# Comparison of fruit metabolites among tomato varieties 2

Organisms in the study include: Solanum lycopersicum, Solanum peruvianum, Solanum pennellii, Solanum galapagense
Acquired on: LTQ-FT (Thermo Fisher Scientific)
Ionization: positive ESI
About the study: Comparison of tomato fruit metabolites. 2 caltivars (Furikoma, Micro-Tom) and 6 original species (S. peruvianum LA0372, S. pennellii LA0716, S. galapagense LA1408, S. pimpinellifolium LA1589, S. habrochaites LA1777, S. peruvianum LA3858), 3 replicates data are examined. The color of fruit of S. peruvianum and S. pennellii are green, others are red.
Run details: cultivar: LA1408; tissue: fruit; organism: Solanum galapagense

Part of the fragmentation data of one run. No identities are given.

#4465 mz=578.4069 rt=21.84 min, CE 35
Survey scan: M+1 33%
255.173; 13 | 560.404; 100 | 561.465; 5

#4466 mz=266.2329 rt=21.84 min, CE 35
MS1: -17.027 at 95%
166.047; 13 | 174.055; 8 | 195.234; 6 | 201.963; 61 | 223.115; 7 | 238.062; 100 | 248.285; 9 | 249.221; 7

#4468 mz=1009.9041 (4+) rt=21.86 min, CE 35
968.964; 46 | 973.637; 68 | 976.284; 72 | 980.637; 93 | 1167.860; 49 | 1173.731; 95 | 1201.522; 42 | 1211.936; 75 |
1214.475; 43 | 1220.532; 82 | 1266.568; 46 | 1301.155; 59 | 1306.879; 64 | 1307.510; 100

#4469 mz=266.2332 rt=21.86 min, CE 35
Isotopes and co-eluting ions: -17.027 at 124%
166.099; 11 | 167.017; 7 | 174.028; 12 | 195.073; 5 | 202.079; 70 | 203.138; 5 | 238.076; 100 | 239.157; 6 |
248.281; 10 | 257.869; 7

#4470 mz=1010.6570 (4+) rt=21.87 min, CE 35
969.627; 55 | 973.727; 44 | 976.327; 42 | 981.009; 50 | 994.379; 41 | 1168.050; 38 | 1173.473; 36 | 1174.210; 58 |
1211.906; 38 | 1212.632; 41 | 1220.727; 55 | 1301.302; 38 | 1306.909; 56 | 1307.740; 100

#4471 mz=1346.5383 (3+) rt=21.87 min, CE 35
1125.671; 12 | 1134.590; 14 | 1156.200; 11 | 1162.025; 19 | 1167.853; 34 | 1173.356; 19 | 1173.996; 100 | 1297.744; 10 |
1301.027; 12 | 1307.213; 24 | 1307.949; 20 | 1312.973; 10 | 1325.116; 12 | 1325.842; 11

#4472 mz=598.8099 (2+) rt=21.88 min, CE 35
376.281; 28 | 386.233; 51 | 400.232; 33 | 436.243; 100 | 539.064; 37 | 549.628; 58 | 554.312; 52 | 562.286; 52 |
580.188; 29 | 581.097; 42 | 631.124; 30 | 674.315; 29 | 733.630; 42 | 816.313; 45

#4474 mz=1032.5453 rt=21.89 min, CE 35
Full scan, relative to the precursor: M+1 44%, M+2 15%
378.370; 4 | 396.397; 8 | 414.482; 10 | 576.433; 9 | 870.447; 5 | 900.615; 10 | 1014.507; 100

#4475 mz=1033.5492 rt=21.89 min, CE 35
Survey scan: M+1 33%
415.438; 4 | 577.495; 5 | 901.525; 9 | 1015.445; 100

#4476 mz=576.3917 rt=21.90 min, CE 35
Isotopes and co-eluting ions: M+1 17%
253.256; 8 | 558.368; 100 | 559.315; 5

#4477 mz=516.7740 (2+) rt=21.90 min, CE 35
214.953; 24 | 325.221; 22 | 362.226; 21 | 385.309; 25 | 414.160; 36 | 439.223; 25 | 456.713; 47 | 466.298; 38 |
488.029; 41 | 495.449; 54 | 498.298; 100 | 499.353; 91 | 634.337; 80 | 820.402; 24

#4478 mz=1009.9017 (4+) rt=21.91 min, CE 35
969.223; 53 | 973.446; 78 | 976.284; 34 | 980.632; 47 | 1167.629; 39 | 1173.370; 47 | 1173.997; 69 | 1211.961; 38 |
1220.300; 31 | 1260.622; 35 | 1266.370; 46 | 1295.422; 44 | 1300.948; 47 | 1307.120; 100

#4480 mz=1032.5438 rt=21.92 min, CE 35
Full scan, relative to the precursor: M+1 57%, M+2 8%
378.332; 4 | 396.470; 8 | 414.338; 11 | 558.505; 4 | 576.527; 9 | 870.526; 6 | 900.539; 10 | 1014.453; 100

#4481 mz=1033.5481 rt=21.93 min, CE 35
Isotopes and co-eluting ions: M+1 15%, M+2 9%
414.422; 5 | 415.436; 4 | 577.371; 5 | 901.486; 9 | 1015.425; 100

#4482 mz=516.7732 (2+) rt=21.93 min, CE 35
337.090; 21 | 380.059; 19 | 395.150; 28 | 414.568; 76 | 421.604; 25 | 430.297; 34 | 442.286; 25 | 446.043; 20 |
486.184; 21 | 498.052; 42 | 499.029; 100 | 507.921; 38 | 624.070; 34 | 745.312; 21

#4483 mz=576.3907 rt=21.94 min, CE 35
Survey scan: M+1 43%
253.180; 9 | 325.223; 4 | 439.184; 9 | 462.285; 8 | 558.391; 100

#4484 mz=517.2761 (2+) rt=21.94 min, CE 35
211.215; 17 | 355.271; 56 | 411.373; 32 | 415.489; 21 | 431.273; 16 | 448.105; 24 | 479.236; 17 | 481.143; 24 |
497.286; 18 | 499.328; 100 | 502.634; 18 | 508.185; 27 | 571.345; 25 | 617.877; 17

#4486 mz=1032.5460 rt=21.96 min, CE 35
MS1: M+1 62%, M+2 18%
396.414; 7 | 414.492; 6 | 576.472; 8 | 870.498; 4 | 900.479; 11 | 1014.503; 100

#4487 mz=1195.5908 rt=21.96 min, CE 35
559.350; 100 | 575.110; 37 | 577.939; 34 | 870.605; 95 | 871.459; 35 | 954.705; 34 | 1056.666; 30 | 1063.477; 43 |
1178.023; 46

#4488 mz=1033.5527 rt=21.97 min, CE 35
397.392; 4 | 414.383; 6 | 415.443; 5 | 577.504; 7 | 871.454; 5 | 901.438; 11 | 1015.521; 100

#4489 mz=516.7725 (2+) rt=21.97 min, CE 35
315.242; 39 | 355.106; 31 | 386.895; 36 | 414.442; 100 | 418.157; 23 | 419.456; 26 | 426.164; 52 | 456.625; 22 |
470.080; 39 | 472.490; 75 | 498.521; 53 | 499.412; 23 | 534.665; 40 | 565.166; 25

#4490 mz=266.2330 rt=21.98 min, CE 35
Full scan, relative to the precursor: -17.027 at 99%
166.122; 10 | 167.027; 7 | 174.058; 6 | 201.963; 44 | 202.954; 6 | 237.990; 100 | 248.305; 6 | 249.123; 27

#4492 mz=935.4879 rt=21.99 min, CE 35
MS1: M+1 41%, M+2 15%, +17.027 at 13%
288.176; 14 | 308.220; 18 | 383.319; 6 | 434.961; 20 | 480.243; 13 | 699.326; 13 | 709.228; 21 | 737.120; 100 |
773.333; 27 | 869.112; 12 | 891.392; 23 | 917.365; 41 | 925.602; 6

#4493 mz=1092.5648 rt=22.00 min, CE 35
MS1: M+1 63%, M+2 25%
1032.445; 100 | 1074.445; 10

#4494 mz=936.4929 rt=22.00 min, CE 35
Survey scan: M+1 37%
458.335; 29 | 527.075; 29 | 639.157; 30 | 742.148; 60 | 774.075; 100 | 776.266; 58 | 790.241; 40 | 855.090; 71 |
873.492; 55 | 876.506; 54 | 903.389; 65 | 904.273; 80 | 917.881; 55 | 918.534; 87

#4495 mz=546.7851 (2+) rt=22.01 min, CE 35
405.009; 53 | 472.240; 39 | 497.938; 100 | 524.890; 54 | 533.186; 62 | 533.925; 73 | 534.756; 43 | 571.294; 32 |
582.967; 35 | 642.359; 57 | 736.284; 53 | 737.037; 52 | 745.018; 22 | 809.430; 21

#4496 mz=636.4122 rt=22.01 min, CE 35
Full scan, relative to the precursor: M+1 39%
547.262; 10 | 576.377; 100 | 618.477; 5

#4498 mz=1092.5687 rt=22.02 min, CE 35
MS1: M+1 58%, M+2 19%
1032.472; 100 | 1074.435; 9

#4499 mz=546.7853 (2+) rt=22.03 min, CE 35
405.067; 46 | 472.289; 39 | 484.797; 25 | 497.680; 57 | 498.360; 60 | 533.327; 100 | 534.010; 47 | 535.000; 44 |
571.208; 37 | 582.694; 33 | 642.318; 59 | 736.926; 66 | 745.106; 53 | 808.389; 33

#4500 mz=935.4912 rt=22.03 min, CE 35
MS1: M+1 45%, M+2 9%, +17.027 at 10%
317.128; 75 | 319.193; 35 | 353.386; 48 | 451.173; 50 | 687.468; 33 | 726.373; 68 | 737.371; 63 | 759.285; 80 |
773.076; 100 | 845.924; 90 | 875.366; 42 | 899.393; 53 | 916.785; 41 | 917.602; 21

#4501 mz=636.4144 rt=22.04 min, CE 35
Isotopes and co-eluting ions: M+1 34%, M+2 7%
547.222; 10 | 576.392; 100

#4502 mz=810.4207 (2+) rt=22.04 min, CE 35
666.070; 14 | 679.802; 26 | 680.456; 22 | 722.704; 13 | 727.642; 5 | 736.552; 100 | 737.459; 14 | 788.118; 16 |
792.778; 4 | 1065.464; 6 | 1164.509; 13 | 1165.504; 9 | 1221.534; 7 | 1222.589; 4

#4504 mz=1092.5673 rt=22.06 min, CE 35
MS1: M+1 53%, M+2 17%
1032.465; 100 | 1074.500; 9

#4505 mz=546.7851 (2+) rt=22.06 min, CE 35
404.882; 27 | 472.127; 34 | 475.576; 27 | 497.978; 100 | 498.835; 26 | 525.182; 31 | 533.218; 61 | 533.882; 65 |
534.850; 37 | 571.302; 30 | 583.025; 30 | 642.372; 35 | 736.794; 55 | 737.559; 66

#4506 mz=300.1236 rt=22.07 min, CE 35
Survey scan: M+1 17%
282.166; 100

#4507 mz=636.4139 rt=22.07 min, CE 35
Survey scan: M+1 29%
547.212; 12 | 576.381; 100 | 618.467; 4

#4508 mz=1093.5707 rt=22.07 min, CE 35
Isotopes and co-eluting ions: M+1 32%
1032.633; 35 | 1033.482; 100 | 1075.490; 11

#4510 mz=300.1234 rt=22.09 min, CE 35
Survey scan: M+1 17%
282.132; 100

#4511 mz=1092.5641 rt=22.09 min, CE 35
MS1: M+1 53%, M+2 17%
1032.446; 100 | 1074.452; 8

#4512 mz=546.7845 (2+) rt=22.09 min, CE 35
404.670; 33 | 405.478; 35 | 472.303; 48 | 498.059; 100 | 509.729; 33 | 533.407; 97 | 534.675; 75 | 571.352; 40 |
582.877; 33 | 642.342; 42 | 643.302; 33 | 680.110; 30 | 736.732; 98 | 744.829; 35

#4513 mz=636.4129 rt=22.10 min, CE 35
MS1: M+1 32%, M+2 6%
547.239; 9 | 576.376; 100

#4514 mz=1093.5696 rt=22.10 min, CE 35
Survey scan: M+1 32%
1032.690; 17 | 1033.520; 100 | 1075.533; 8

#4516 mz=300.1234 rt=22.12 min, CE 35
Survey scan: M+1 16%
282.097; 100

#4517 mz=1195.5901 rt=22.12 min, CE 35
577.345; 17 | 579.870; 9 | 873.688; 8 | 1017.565; 5 | 1019.269; 13 | 1034.828; 29 | 1035.853; 14 | 1139.529; 4 |
1179.467; 100

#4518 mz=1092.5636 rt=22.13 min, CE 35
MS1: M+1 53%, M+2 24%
1032.415; 100 | 1074.476; 8

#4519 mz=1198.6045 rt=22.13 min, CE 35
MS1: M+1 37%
381.469; 67 | 481.290; 63 | 558.505; 100 | 973.527; 99 | 1106.660; 76 | 1180.365; 13 | 1181.007; 47

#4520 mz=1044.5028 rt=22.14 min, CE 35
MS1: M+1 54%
325.073; 6 | 363.314; 15 | 399.413; 6 | 405.294; 8 | 408.351; 41 | 417.231; 7 | 426.322; 100 | 435.348; 37 |
588.385; 28 | 750.190; 16 | 882.509; 14 | 912.479; 72 | 1010.223; 7 | 1026.343; 11

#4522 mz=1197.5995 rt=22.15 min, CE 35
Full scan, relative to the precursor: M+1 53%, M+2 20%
398.271; 22 | 579.164; 22 | 679.757; 5 | 855.202; 10 | 903.664; 16 | 948.517; 15 | 978.370; 13 | 1035.666; 5 |
1105.905; 29 | 1137.510; 21 | 1178.110; 28 | 1179.473; 100

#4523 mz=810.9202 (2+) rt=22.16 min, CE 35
666.031; 22 | 679.815; 52 | 680.461; 40 | 722.352; 15 | 723.047; 12 | 736.292; 100 | 737.052; 94 | 788.061; 32 |
793.565; 11 | 1065.433; 13 | 1066.444; 6 | 1164.452; 25 | 1165.493; 19 | 1221.458; 12

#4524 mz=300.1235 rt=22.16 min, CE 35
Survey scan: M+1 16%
173.148; 5 | 195.149; 6 | 236.122; 6 | 256.240; 30 | 282.304; 100 | 282.972; 15 | 286.205; 15 | 291.764; 14 |
293.219; 7

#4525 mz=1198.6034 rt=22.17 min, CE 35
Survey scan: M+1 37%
724.745; 92 | 812.268; 100 | 884.326; 16 | 916.575; 49 | 1179.488; 52 | 1180.460; 92

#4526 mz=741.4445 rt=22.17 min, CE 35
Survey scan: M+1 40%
255.261; 15 | 273.300; 10 | 435.180; 35 | 579.254; 100 | 722.490; 8 | 723.452; 8

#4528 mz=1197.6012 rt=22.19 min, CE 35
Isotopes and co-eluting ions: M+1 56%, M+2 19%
685.096; 33 | 747.993; 16 | 1178.300; 26 | 1179.693; 100

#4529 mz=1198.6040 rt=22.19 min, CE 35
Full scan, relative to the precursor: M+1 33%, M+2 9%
399.399; 35 | 416.842; 58 | 579.447; 100 | 627.854; 21 | 728.594; 91 | 740.933; 33 | 864.625; 11 | 903.694; 40 |
932.036; 35 | 1035.269; 81 | 1066.598; 19 | 1179.774; 90 | 1180.431; 13

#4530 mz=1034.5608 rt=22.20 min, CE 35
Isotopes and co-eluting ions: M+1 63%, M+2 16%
416.347; 6 | 578.507; 4 | 902.432; 6 | 1016.500; 100

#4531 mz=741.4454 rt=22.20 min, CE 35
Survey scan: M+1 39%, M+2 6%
255.200; 15 | 273.251; 11 | 435.200; 41 | 579.292; 100 | 722.422; 14 | 723.434; 11

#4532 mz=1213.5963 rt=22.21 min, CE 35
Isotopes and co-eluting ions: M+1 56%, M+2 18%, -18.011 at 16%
668.216; 20 | 711.798; 6 | 837.093; 8 | 983.410; 6 | 1034.142; 17 | 1035.320; 28 | 1036.594; 45 | 1037.519; 100 |
1180.468; 27 | 1191.421; 53

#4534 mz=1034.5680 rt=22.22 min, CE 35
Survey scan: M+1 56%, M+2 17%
416.415; 6 | 902.568; 5 | 1016.524; 100

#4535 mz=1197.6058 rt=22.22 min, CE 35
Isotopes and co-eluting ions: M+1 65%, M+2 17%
416.047; 5 | 417.275; 25 | 740.501; 4 | 872.666; 14 | 902.907; 4 | 1017.670; 13 | 1035.490; 11 | 1064.677; 10 |
1098.403; 22 | 1178.166; 6 | 1178.787; 27 | 1179.694; 100

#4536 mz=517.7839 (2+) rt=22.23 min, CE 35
239.337; 25 | 257.277; 15 | 306.065; 18 | 339.265; 42 | 341.439; 15 | 355.138; 21 | 370.431; 14 | 389.253; 23 |
435.923; 28 | 439.024; 16 | 456.232; 27 | 473.167; 100 | 473.961; 12 | 499.269; 25

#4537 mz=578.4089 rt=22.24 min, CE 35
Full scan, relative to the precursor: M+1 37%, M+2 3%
255.219; 14 | 560.391; 100 | 561.516; 4

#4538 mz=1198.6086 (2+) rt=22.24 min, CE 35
382.367; 18 | 417.391; 35 | 418.459; 17 | 421.317; 16 | 543.249; 25 | 740.927; 39 | 835.402; 36 | 1029.978; 43 |
1036.458; 40 | 1065.745; 27 | 1074.253; 41 | 1178.352; 14 | 1179.763; 100 | 1180.616; 97

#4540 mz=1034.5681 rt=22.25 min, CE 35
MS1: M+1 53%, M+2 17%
398.385; 4 | 416.458; 5 | 578.503; 5 | 902.507; 6 | 1016.528; 100

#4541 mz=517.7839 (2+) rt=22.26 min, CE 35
196.214; 23 | 349.220; 52 | 353.396; 29 | 354.212; 19 | 364.221; 18 | 384.313; 76 | 385.067; 47 | 402.318; 69 |
443.117; 38 | 463.382; 29 | 473.363; 85 | 499.312; 100 | 613.512; 29 | 832.985; 20

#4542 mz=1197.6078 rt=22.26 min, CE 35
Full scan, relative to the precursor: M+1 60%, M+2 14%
578.087; 13 | 741.080; 21 | 1035.727; 11 | 1179.625; 100

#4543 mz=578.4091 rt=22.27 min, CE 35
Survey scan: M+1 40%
255.225; 14 | 560.420; 100 | 561.490; 4

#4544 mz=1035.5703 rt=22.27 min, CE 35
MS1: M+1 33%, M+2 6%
579.410; 4 | 903.502; 5 | 1017.501; 100

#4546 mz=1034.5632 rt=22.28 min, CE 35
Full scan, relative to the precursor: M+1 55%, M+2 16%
398.415; 4 | 416.399; 7 | 578.498; 4 | 902.480; 4 | 1016.505; 100

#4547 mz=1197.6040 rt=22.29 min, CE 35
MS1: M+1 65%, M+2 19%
622.630; 7 | 903.811; 7 | 914.565; 14 | 937.294; 8 | 1002.581; 9 | 1171.579; 56 | 1172.322; 18 | 1179.564; 100

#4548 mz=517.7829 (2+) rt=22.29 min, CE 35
269.164; 19 | 319.787; 26 | 323.354; 27 | 354.647; 19 | 398.013; 29 | 400.167; 21 | 406.578; 41 | 427.797; 21 |
457.303; 23 | 458.417; 100 | 473.116; 54 | 499.236; 60 | 500.261; 77 | 508.975; 29

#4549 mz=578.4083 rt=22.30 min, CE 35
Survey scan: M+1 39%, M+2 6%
255.271; 15 | 560.403; 100

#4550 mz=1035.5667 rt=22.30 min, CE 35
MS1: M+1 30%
903.606; 5 | 1017.501; 100

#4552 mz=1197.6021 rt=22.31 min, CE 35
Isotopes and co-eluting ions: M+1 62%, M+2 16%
462.020; 30 | 554.031; 8 | 1035.424; 100 | 1105.960; 35 | 1130.873; 33 | 1161.521; 22 | 1179.391; 14

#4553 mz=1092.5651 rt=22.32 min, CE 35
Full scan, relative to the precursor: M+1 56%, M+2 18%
1032.440; 100 | 1074.566; 8

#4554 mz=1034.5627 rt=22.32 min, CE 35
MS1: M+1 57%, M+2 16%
398.469; 4 | 416.394; 6 | 902.598; 5 | 1016.454; 100

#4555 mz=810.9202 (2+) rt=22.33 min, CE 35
666.052; 25 | 680.060; 82 | 680.888; 8 | 722.602; 26 | 736.347; 100 | 736.956; 95 | 788.101; 31 | 793.549; 19 |
1065.432; 13 | 1066.484; 7 | 1164.588; 26 | 1165.552; 14 | 1221.481; 12 | 1222.457; 8

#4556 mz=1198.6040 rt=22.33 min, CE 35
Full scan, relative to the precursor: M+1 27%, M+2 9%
383.423; 70 | 506.342; 26 | 560.505; 100 | 579.024; 37 | 1040.341; 32 | 1138.460; 28

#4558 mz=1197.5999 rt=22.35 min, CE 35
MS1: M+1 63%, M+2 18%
885.615; 41 | 1001.600; 43 | 1065.858; 9 | 1179.524; 100

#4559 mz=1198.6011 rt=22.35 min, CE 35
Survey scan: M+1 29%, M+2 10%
742.610; 100 | 905.415; 37 | 954.579; 42 | 1034.852; 30 | 1048.608; 33 | 1077.624; 39 | 1105.484; 33 | 1162.571; 59 |
1169.161; 95

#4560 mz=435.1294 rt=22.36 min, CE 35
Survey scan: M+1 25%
273.083; 100

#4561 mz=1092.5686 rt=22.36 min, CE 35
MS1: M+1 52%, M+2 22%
1032.487; 100 | 1074.461; 10

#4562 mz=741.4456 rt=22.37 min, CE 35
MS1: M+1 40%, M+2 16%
255.264; 15 | 273.206; 10 | 435.215; 36 | 579.309; 100 | 723.482; 5

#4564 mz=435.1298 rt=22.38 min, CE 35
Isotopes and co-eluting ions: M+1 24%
273.073; 100

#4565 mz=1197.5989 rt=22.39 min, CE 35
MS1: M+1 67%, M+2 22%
399.402; 9 | 579.375; 25 | 981.310; 39 | 1105.571; 27 | 1138.811; 100 | 1179.766; 43

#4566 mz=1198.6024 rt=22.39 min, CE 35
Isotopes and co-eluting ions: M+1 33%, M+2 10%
417.726; 36 | 562.545; 43 | 903.226; 37 | 979.298; 13 | 987.058; 73 | 994.730; 65 | 1105.688; 53 | 1162.392; 24 |
1180.902; 100

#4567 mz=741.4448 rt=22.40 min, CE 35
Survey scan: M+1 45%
255.235; 14 | 273.271; 11 | 435.282; 33 | 579.239; 100 | 705.276; 4 | 723.475; 5

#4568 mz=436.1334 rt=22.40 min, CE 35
273.171; 49 | 274.130; 100

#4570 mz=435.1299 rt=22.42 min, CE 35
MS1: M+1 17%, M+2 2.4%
273.065; 100

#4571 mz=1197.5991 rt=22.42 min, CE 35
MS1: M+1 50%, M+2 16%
580.228; 58 | 726.579; 36 | 763.572; 46 | 912.553; 51 | 920.389; 18 | 1034.672; 49 | 1035.710; 100 | 1136.727; 15 |
1179.398; 72

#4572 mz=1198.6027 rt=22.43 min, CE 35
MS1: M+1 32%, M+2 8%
704.413; 90 | 724.488; 61 | 1034.708; 89 | 1064.467; 44 | 1094.389; 63 | 1138.552; 100

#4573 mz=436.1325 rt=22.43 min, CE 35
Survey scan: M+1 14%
273.109; 45 | 274.100; 100
